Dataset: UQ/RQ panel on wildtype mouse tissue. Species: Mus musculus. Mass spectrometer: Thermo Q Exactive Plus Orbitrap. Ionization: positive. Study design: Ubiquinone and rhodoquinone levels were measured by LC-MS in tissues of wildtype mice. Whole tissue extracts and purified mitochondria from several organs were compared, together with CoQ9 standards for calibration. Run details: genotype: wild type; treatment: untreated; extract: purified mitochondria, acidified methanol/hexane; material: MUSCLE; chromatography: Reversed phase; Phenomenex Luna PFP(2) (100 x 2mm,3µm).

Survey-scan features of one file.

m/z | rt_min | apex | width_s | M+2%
697.523 | 4.84 | 3.0e4 | 3 | -
719.530 | 4.84 | 2.9e4 | 12 | -
619.531 | 4.84 | 2.9e4 | 4 | -
647.437 | 4.84 | 2.1e4 | 4 | -
605.407 | 4.84 | 1.9e4 | 6 | -
782.653 | 4.85 | 7.1e4 | 5 | -
891.655 | 4.85 | 6.1e4 | 6 | -
837.557 | 4.85 | 5.6e4 | 5 | -
764.544 | 4.85 | 5.4e4 | 4 | -
867.653 | 4.85 | 4.6e4 | 3 | -
787.598 | 4.85 | 4.5e4 | 4 | -
727.608 | 4.85 | 4.2e4 | 7 | -
774.572 | 4.85 | 4.0e4 | 5 | -
933.700 | 4.85 | 3.6e4 | 9 | -
707.493 | 4.85 | 2.9e4 | 6 | -
958.749 | 4.85 | 2.0e4 | 11 | -
841.521 | 4.85 | 1.8e4 | 3 | -
791.673 | 4.85 | 1.8e4 | 3 | -
808.401 | 4.85 | 1.6e4 | 7 | -
839.635 | 4.86 | 7.0e4 | 4 | -
892.679 | 4.86 | 6.7e4 | 5 | -
609.595 | 4.86 | 5.5e4 | 5 | -
813.603 | 4.86 | 5.4e4 | 3 | -
788.618 | 4.86 | 4.0e4 | 4 | -
728.611 | 4.86 | 3.6e4 | 3 | -
660.492 | 4.86 | 3.6e4 | 10 | -
990.722 | 4.86 | 2.4e4 | 4 | -
731.630 | 4.86 | 2.2e4 | 3 | -
724.517 | 4.86 | 2.2e4 | 7 | -
715.631 | 4.86 | 2.1e4 | 6 | -
791.553 | 4.86 | 2.0e4 | 6 | -
773.441 | 4.87 | 6.2e4 | 69 | -
816.611 | 4.87 | 5.5e4 | 2 | -
828.695 | 4.87 | 4.3e4 | 6 | -
639.492 | 4.87 | 3.6e4 | 6 | -
960.777 | 4.87 | 3.5e4 | 2 | -
898.759 | 4.87 | 3.2e4 | 7 | -
759.619 | 4.87 | 2.7e4 | 5 | -
767.652 | 4.87 | 1.4e4 | 4 | -
803.426 | 4.88 | 6.8e4 | 3 | -
801.426 | 4.88 | 6.4e4 | 3 | -
762.685 | 4.88 | 5.7e4 | 4 | -
606.581 | 4.88 | 3.2e4 | 7 | -
805.718 | 4.88 | 2.8e4 | 4 | -
656.525 | 4.88 | 1.4e4 | 7 | -
753.505 | 4.89 | 2.9e4 | 7 | -
717.549 | 4.89 | 2.7e4 | 4 | -
966.745 | 4.89 | 2.6e4 | 4 | -
712.614 | 4.89 | 2.6e4 | 5 | -
730.557 | 4.89 | 1.7e4 | 5 | -
964.811 | 4.90 | 5.1e4 | 5 | -
768.638 | 4.90 | 3.0e4 | 2 | -
753.517 | 4.90 | 2.9e4 | 20 | -
747.560 | 4.90 | 2.7e4 | 9 | -
774.585 | 4.90 | 2.6e4 | 11 | -
607.530 | 4.91 | 6.0e4 | 3 | -
900.701 | 4.91 | 4.7e4 | 5 | -
901.710 | 4.91 | 4.4e4 | 3 | -
795.667 | 4.91 | 3.9e4 | 4 | -
687.630 | 4.91 | 3.2e4 | 5 | -
959.739 | 4.91 | 2.6e4 | 8 | -
689.510 | 4.91 | 1.6e4 | 5 | -
875.682 | 4.91 | 1.5e4 | 4 | -
684.647 | 4.91 | 1.4e4 | 6 | -
629.607 | 4.92 | 3.4e4 | 4 | -
728.599 | 4.92 | 3.0e4 | 6 | -
686.642 | 4.94 | 6.3e4 | 6 | -
774.255 | 4.94 | 3.2e4 | 2 | 70
643.499 | 4.94 | 3.1e4 | 4 | -
729.619 | 4.94 | 2.9e4 | 8 | -
654.615 | 4.94 | 2.7e4 | 4 | -
667.634 | 4.94 | 2.6e4 | 4 | -
879.611 | 4.94 | 2.4e4 | 18 | -
676.631 | 4.94 | 2.4e4 | 7 | -
697.633 | 4.94 | 2.0e4 | 18 | -
678.630 | 4.94 | 2.0e4 | 3 | -
697.212 | 4.94 | 1.9e4 | 16 | -
877.651 | 4.94 | 1.9e4 | 4 | -
706.588 | 4.95 | 4.8e4 | 4 | -
641.503 | 4.95 | 4.1e4 | 6 | -
671.603 | 4.95 | 3.6e4 | 7 | -
834.712 | 4.95 | 3.4e4 | 4 | -
760.667 | 4.95 | 3.3e4 | 4 | -
711.533 | 4.95 | 3.0e4 | 6 | -
851.705 | 4.95 | 2.7e4 | 6 | -
717.543 | 4.95 | 2.7e4 | 2 | -
759.640 | 4.95 | 2.4e4 | 4 | -
649.622 | 4.95 | 2.2e4 | 6 | -
951.720 | 4.95 | 1.9e4 | 6 | -
979.761 | 4.95 | 1.7e4 | 14 | -
632.562 | 4.95 | 1.5e4 | 7 | -
818.713 | 4.95 | 1.4e4 | 6 | -
768.113 | 4.95 | 1.4e4 | 5 | -
674.617 | 4.95 | 1.4e4 | 3 | -
718.661 | 4.96 | 7.0e4 | 4 | -
923.767 | 4.96 | 4.3e4 | 17 | -
946.724 | 4.96 | 4.3e4 | 12 | -
621.435 | 4.96 | 3.9e4 | 11 | -
764.705 | 4.96 | 3.5e4 | 10 | -
874.695 | 4.96 | 3.1e4 | 5 | -
